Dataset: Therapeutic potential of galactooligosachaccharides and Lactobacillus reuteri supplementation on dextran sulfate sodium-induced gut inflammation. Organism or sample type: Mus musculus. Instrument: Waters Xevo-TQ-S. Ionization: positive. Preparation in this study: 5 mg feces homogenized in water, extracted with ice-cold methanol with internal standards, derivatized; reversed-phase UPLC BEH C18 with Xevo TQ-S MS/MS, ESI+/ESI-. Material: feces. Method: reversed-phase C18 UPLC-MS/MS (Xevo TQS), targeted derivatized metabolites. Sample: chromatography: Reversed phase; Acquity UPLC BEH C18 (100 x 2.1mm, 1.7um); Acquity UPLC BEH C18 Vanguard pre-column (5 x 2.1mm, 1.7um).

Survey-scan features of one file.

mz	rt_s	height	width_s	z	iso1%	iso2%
518.200	261	8.3e3	2	-	-	-
131.900	265	1.1e4	3	-	-	-
290.000	268	1.6e4	1	-	-	-
296.000	268	1.0e4	1	-	-	-
367.200	272	1.8e4	1	-	-	-
131.900	273	2.1e4	2	-	-	-
407.000	273	1.4e6	3	-	-	-
518.200	273	3.2e3	2	-	-	-
290.000	275	5.2e5	2	-	-	-
367.200	275	6.3e4	4	-	-	-
267.000	276	9.5e4	11	-	-	-
296.000	277	9.5e4	6	-	-	-
518.200	281	2.2e4	2	-	-	-
489.200	282	4.6e5	4	-	-	-
518.200	283	3.7e4	1	-	-	-
407.000	284	1.4e4	3	-	-	-
290.000	284	8.4e4	5	-	-	-
518.200	291	3.1e5	3	-	-	-
489.200	292	1.5e4	3	-	-	-
290.000	293	9.1e4	3	-	-	-
